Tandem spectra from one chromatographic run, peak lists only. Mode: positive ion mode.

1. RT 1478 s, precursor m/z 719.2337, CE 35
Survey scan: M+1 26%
234.2235 24
425.3181 52
475.7103 9
493.1537 27
504.2250 51
557.1731 19
585.1940 47
587.3270 100
590.1371 12
623.4895 19
655.7617 67
659.1520 33
692.6887 28
701.4838 57

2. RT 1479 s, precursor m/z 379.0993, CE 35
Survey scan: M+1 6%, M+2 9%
137.1484 15
181.0130 78
182.1707 9
192.9029 9
232.2426 11
246.9980 29
261.0720 11
272.1289 16
288.1791 9
299.0666 13
332.3610 23
333.0758 19
334.3471 16
343.1361 11
356.7134 13
360.4052 56
361.1399 100
370.2473 13

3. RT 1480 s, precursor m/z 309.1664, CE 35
224.0996 100
250.0407 5
291.0435 5

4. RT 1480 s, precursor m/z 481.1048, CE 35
352.1252 100
463.1311 7

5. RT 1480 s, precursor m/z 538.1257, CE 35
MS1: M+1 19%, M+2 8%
231.0281 5
306.1008 9
307.1592 6
317.0910 5
334.0277 100
335.0564 38
409.0844 82
410.1780 35
520.2090 10
521.2990 9

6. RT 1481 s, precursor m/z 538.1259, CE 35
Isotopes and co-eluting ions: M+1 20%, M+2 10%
231.1378 6
306.0074 10
334.0333 100
409.0762 72
520.2100 11

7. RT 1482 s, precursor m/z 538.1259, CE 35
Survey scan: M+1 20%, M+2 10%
231.0384 7
232.1109 4
305.9881 8
307.1296 8
317.0205 5
334.0562 100
335.1295 63
409.0989 84
410.1252 59
520.2141 8
521.2094 13

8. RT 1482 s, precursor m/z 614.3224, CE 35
231.1199 54
267.2064 55
274.1019 38
341.3765 61
355.0653 42
363.0572 85
371.2966 31
425.2088 41
451.2664 53
481.8172 90
482.4462 74
484.2013 31
485.1476 60
493.7152 76
505.5058 62
510.0441 74
562.2104 35
596.5058 100

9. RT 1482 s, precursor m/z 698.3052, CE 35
317.2726 14
338.3549 11
375.9592 17
433.6989 10
434.5179 10
476.3056 10
478.0004 10
484.4288 9
510.0303 22
535.8932 10
547.7755 4
565.1273 17
566.1144 7
654.0266 23
680.1156 100

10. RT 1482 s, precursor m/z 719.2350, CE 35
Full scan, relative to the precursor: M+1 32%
301.3212 29
319.1946 46
395.2618 32
414.2492 48
451.2460 40
481.2072 34
490.2765 32
490.9461 34
516.3430 60
551.2975 100
556.5582 96
557.3792 27
584.1495 45
587.2877 87
604.1126 32
651.9796 53
665.2217 33
701.5273 92

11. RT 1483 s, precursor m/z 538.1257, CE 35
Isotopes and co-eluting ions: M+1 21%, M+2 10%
231.0887 6
306.0613 11
317.1396 4
334.0422 100
409.0594 73
520.1887 11

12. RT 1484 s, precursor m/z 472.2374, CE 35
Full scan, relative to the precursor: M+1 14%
174.0727 19
227.1562 10
245.1769 97
258.7579 10
264.0613 100
294.9419 49
310.2751 10
325.6798 12
340.0583 43
358.2101 53
359.3420 11
368.0125 22
375.8065 11
426.1031 15
429.8312 13
454.3639 49
456.5188 19
462.3510 10

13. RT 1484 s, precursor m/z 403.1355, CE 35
206.0141 10
223.1565 18
258.9464 16
270.1146 10
271.2078 25
305.2197 16
313.2451 11
322.1956 14
324.7781 14
326.1735 14
329.0753 12
339.0483 10
341.2402 9
359.2501 13
367.0150 17
373.2810 11
385.2252 100
394.3061 46

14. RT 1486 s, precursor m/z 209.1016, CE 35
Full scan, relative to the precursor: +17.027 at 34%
146.0126 4
148.9453 5
153.1331 5
162.9010 100
165.0505 5
166.9522 9
168.0085 16
177.0354 59
181.0090 15
191.0150 40
191.9603 18
192.8703 9

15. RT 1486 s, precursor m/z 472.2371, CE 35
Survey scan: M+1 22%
245.1313 55
246.2297 10
258.7458 16
264.0512 100
294.9871 34
307.2551 10
339.8722 28
358.2622 16
359.2542 24
366.9714 24
367.9070 37
406.1486 10
415.4911 12
426.3557 20
438.4995 22
441.9730 27
453.7473 11
454.3556 35

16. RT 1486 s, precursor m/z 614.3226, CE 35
299.8516 44
318.0795 34
414.4741 49
421.5094 75
438.1976 45
466.8251 29
480.8720 35
482.1490 33
484.3197 40
485.3864 44
531.9235 63
540.1457 86
548.0990 100
552.6298 31
564.7928 36
575.4657 38
591.4535 68
596.1516 29

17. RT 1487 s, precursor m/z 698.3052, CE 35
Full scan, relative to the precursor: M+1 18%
306.8792 24
323.2881 22
335.2698 21
368.1716 43
413.8810 24
430.1026 25
432.0837 100
434.2143 34
477.9950 33
494.0988 28
508.4106 43
521.4182 44
533.0984 59
564.0593 39
568.2485 25
569.3949 56
600.2752 60
662.2578 14

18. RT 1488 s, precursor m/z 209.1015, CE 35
162.9046 100
167.0051 5
167.9968 18
177.0867 63
180.8913 15
191.0821 50
191.9785 28
193.0273 13

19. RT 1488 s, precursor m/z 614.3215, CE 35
191.8421 40
356.2673 30
362.3796 45
363.1774 40
364.2805 36
406.0651 49
425.3666 40
433.9413 40
447.2723 41
465.8765 28
482.0490 31
485.2397 99
513.9270 36
540.3939 86
552.0057 100
581.6836 69
595.4877 93
596.2819 74

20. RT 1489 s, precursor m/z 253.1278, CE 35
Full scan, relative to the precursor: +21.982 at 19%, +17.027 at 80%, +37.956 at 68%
84.9867 9
91.0257 4
127.0836 14
132.9449 4
144.9752 41
151.0013 7
162.8894 100
169.0801 6
197.2197 4
199.0377 26
207.1466 18
211.1216 6
217.1203 25
225.1842 8
235.0842 39

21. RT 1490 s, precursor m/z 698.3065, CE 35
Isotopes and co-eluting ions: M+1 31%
231.1241 6
327.8666 8
374.3760 7
382.2706 7
394.2524 11
406.2226 11
452.2898 9
463.9078 26
476.1379 70
520.8561 19
535.9062 18
566.3786 19
608.0807 20
652.1874 5
662.3046 23
680.4579 100

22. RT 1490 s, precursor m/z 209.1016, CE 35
144.9646 6
148.1427 5
149.0792 7
162.9116 100
165.2017 8
167.1876 8
167.9796 12
177.0982 61
180.8134 6
191.0094 52
192.0346 20
192.9824 16
194.0308 5

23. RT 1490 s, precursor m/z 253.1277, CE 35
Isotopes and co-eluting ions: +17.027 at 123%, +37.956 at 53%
85.0271 7
90.9097 5
126.9026 23
145.0008 34
151.0568 10
156.8020 6
162.9030 100
169.0801 10
197.1841 8
199.0214 26
207.1086 16
217.0106 27
225.1154 11
235.0082 40

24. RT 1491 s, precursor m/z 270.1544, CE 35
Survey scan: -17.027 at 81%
153.1562 4
224.1592 10
226.2189 5
229.1100 8
234.1418 4
242.0308 11
252.2267 45
252.9953 100

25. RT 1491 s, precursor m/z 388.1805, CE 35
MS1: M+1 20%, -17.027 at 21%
145.0074 6
188.9479 4
208.2643 48
208.9642 100
226.1079 9
258.8022 9
259.8664 11
300.1346 6
313.1729 13
325.1020 75
344.1983 7
356.3120 4
367.2934 5
369.3951 32
371.4026 6
378.8741 16
379.8773 6

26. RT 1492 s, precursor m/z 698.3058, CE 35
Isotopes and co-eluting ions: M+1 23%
221.2178 9
303.7014 15
352.4352 26
359.0420 48
403.1418 20
434.3502 37
435.3553 28
466.7361 18
476.2678 19
487.5712 100
529.3812 64
567.2688 46
609.1765 13
663.3154 14
680.6810 40
681.4393 6
682.3436 8
690.4747 25

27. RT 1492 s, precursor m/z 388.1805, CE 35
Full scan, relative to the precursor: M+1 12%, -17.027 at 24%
144.9128 5
163.0471 12
208.8740 100
226.1648 8
259.1541 11
324.7963 32
352.1811 6
358.2695 5
369.0025 10
370.0305 62
370.7552 60
371.4104 10
378.9049 11

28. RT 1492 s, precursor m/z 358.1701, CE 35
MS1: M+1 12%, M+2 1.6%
151.0739 34
178.9668 5
196.1315 48
197.0702 9
209.8549 8
225.8557 6
226.9927 7
258.8932 37
259.8897 18
293.1605 6
294.2651 9
294.9774 46
296.0397 100
312.8433 10
339.7757 4
340.6591 53
341.7326 61
350.0388 9

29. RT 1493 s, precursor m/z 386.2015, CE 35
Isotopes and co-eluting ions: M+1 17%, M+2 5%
188.1385 20
206.1045 21
224.1308 25
231.8682 22
254.1189 80
257.2389 21
264.2385 19
295.0214 100
296.0377 49
300.1797 18
338.1190 36
340.2216 29
341.2441 19
342.1739 71
366.1263 49
368.2365 76
369.0027 31
376.7197 28

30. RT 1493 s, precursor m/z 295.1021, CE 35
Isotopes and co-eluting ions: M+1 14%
96.9574 37
114.9374 94
126.9524 10
132.9762 57
145.0251 49
169.1001 17
175.0416 27
190.1784 20
205.2252 34
228.2623 42
240.9376 40
249.0432 41
250.0753 15
258.9754 100
271.2101 56
276.2203 37
277.1878 83
283.0362 9

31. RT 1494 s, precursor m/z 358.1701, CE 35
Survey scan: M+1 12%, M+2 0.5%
114.9848 6
208.9461 11
257.9274 5
258.7853 29
294.8691 100
340.6520 45

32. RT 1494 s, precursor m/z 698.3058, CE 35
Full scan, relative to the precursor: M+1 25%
403.6783 88
447.1786 95
461.0770 62
475.9220 39
518.9378 64
559.1577 100
565.1804 99
608.3076 17
652.6179 24
655.5734 36
680.5607 41

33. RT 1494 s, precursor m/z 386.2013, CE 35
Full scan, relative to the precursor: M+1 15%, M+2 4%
115.0044 50
188.1113 23
197.1673 21
224.0824 27
247.1183 17
254.1374 49
258.8033 59
295.0297 100
296.1462 44
340.3505 49
341.3457 27
350.4110 28
365.7194 28
366.3410 26
367.3947 29
368.3452 65
371.6521 33
379.7718 18

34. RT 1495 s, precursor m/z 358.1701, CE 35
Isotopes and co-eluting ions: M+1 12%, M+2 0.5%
114.9728 7
151.0616 14
196.1251 30
208.8389 12
226.1150 4
294.8355 100
295.9668 22
312.9642 10
327.2848 4
340.0205 45
340.8031 81
341.9503 8

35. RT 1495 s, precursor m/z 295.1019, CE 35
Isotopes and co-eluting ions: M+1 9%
96.9705 33
114.8757 99
126.9055 12
132.9412 49
145.0579 56
162.8530 8
169.1158 14
174.9082 18
190.0581 11
204.9599 22
223.0582 6
228.1272 29
241.0506 46
249.2529 18
250.2319 12
259.0664 100
271.2123 13
277.0924 86

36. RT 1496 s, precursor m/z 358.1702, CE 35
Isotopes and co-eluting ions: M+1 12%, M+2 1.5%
115.0208 6
209.0419 8
258.7822 27
294.8553 100
340.1111 8
340.8610 36

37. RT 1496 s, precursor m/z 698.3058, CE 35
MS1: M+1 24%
310.9447 21
322.0331 30
474.5540 100
528.7928 23
608.9259 30
655.7244 16

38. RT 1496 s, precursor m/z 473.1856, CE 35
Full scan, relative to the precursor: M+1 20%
264.1001 34
264.9241 29
294.8771 19
324.9714 11
340.0173 12
346.2991 9
368.0649 59
368.7179 100
369.4252 20
395.1868 24
396.1608 11
417.9860 11
427.3665 12
437.2118 8
453.3763 14
454.0075 9
455.0240 30
457.4676 9

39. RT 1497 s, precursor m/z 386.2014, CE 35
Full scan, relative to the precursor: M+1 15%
115.0889 13
120.0683 13
162.9985 12
178.0469 22
178.8944 10
218.1598 11
224.0622 26
241.2312 12
254.1138 34
257.7314 14
258.7356 71
276.3009 12
295.0907 100
296.1998 10
338.0863 9
350.1961 11
366.1427 25
368.1967 32

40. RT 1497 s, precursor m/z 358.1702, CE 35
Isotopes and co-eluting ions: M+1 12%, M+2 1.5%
114.9648 4
151.0691 11
196.1512 17
208.7850 9
258.1048 8
258.9369 18
294.1899 8
294.9610 87
295.8904 5
340.6741 100
341.9629 4

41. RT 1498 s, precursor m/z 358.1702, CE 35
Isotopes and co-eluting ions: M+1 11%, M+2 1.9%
114.9902 8
178.7797 4
208.8007 15
257.9534 4
258.8223 40
295.0840 100
339.8641 10
340.7463 53

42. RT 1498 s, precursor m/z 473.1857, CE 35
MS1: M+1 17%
245.2246 5
258.7236 11
263.9849 34
264.9944 36
295.1740 13
302.3698 6
315.0527 6
336.9642 7
339.6971 7
345.7175 6
368.3833 100
369.1407 32
395.2466 20
427.1429 18
434.6804 6
453.4969 16
455.1886 11
463.6580 5

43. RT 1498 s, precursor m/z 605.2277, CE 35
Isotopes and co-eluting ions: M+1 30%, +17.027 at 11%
227.2192 53
227.9171 34
265.0333 73
303.3067 56
362.1978 31
366.9776 74
397.3214 44
414.2797 33
425.2285 74
444.1086 78
473.3921 100
492.5840 44
527.3670 61
528.0391 85
533.6014 36
544.4270 31
545.0534 50
586.0285 85

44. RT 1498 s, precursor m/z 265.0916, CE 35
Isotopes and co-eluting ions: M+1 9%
133.0034 6
145.0524 8
229.0107 100
246.9933 46

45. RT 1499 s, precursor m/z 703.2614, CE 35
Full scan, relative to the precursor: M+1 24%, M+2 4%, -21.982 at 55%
363.2016 51
495.0959 16
525.3901 26
535.3519 19
537.4412 62
626.3685 29
638.4882 100
685.4357 49

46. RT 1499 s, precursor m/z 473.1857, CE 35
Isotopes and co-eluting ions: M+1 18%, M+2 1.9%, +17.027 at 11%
229.0232 7
264.0496 42
265.0516 48
276.8544 7
292.1337 6
294.6890 14
301.9877 7
302.8828 7
340.0698 15
368.1732 100
369.1290 35
395.0855 11
409.0520 7
426.5200 10
427.2914 7
453.2817 16
454.2646 12
460.6633 17

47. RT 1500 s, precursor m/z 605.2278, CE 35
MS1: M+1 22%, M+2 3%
264.9420 71
295.3552 32
324.8551 13
395.1899 47
395.9528 35
397.1713 27
412.3240 18
427.0511 34
470.1017 19
473.0338 32
501.2142 24
522.5837 13
527.4868 13
528.2725 13
538.1868 63
571.8847 100
586.6263 86
587.3218 66

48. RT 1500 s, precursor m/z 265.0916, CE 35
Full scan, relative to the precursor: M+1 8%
133.0016 4
145.0266 8
174.9146 4
210.9567 5
229.0889 100
246.9567 49

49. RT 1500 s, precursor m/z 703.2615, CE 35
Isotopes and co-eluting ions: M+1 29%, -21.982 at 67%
354.2158 18
492.2847 69
513.2730 28
532.1812 13
535.4262 38
537.0914 100
538.5396 22
570.1950 30
608.1210 14
657.7825 11
668.2434 56
686.4989 65

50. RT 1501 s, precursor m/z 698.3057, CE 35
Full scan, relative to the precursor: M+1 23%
360.1798 35
530.1381 100

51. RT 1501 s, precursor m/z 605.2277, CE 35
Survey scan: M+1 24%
245.1003 26
265.1709 36
288.2288 45
317.3810 45
396.3630 33
397.2068 58
429.2496 34
435.0687 94
458.9658 93
472.0997 47
473.1812 41
475.3765 42
501.0653 32
517.4490 34
535.0612 31
537.7684 100
569.2141 51
587.3156 90

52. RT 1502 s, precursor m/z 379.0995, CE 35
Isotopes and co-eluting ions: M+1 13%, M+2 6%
201.1460 7
216.2160 13
247.1635 100
255.1213 6
289.0619 6
290.0845 5
316.3787 10
319.3811 17
321.1374 15
329.1940 7
331.2229 4
343.1990 4
361.3016 14
369.2955 7
372.9008 9

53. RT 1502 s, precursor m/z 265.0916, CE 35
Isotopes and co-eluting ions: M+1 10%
132.9715 5
145.0793 10
148.9952 5
210.9553 4
229.0366 100
246.9503 48

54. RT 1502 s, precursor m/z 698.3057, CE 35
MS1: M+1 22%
360.2264 29
530.1098 100

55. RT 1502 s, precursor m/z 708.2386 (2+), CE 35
365.0336 100
504.3179 65
532.3820 39
555.7689 78

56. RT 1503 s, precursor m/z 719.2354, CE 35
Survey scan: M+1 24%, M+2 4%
244.7554 22
301.1379 78
335.2656 90
420.8435 32
490.5137 67
515.3021 10
550.8705 55
551.4980 80
556.6527 98
701.5259 100

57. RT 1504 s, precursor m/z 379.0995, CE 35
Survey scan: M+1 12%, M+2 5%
200.2386 4
217.1629 6
247.1649 100
264.0407 8
265.1171 11
301.1713 10
319.1457 8
331.1304 8
343.1501 6
361.1335 19
369.1826 5
370.9152 7

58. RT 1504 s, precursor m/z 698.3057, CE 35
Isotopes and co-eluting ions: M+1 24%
360.1736 31
530.2231 100

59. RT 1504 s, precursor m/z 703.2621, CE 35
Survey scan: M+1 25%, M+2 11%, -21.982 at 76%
243.8757 100
259.9897 29
410.0680 81
459.1908 36
516.3041 14
537.3799 29
543.3145 32
571.1752 29
597.1912 56
650.5975 33
685.3024 73

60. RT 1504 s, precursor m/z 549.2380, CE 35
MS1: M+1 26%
265.0107 19
308.8190 13
320.8224 39
341.1252 18
379.3156 100
386.2382 13
388.3712 16
394.2612 38
394.8691 11
400.9831 13
416.3970 12
430.7853 20
433.3174 12
445.2730 14
503.0552 22
530.4257 29
531.3745 53
532.5842 11

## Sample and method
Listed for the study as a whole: Petroselinum crispum, blank sample
MS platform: LTQ-FT (Thermo Fisher Scientific)
Sample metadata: organism: Petroselinum crispum; treatment: cultivation shelf grown; cultivar: Paramount; tissue: shoot
Study: LC-MS analysis of parsley
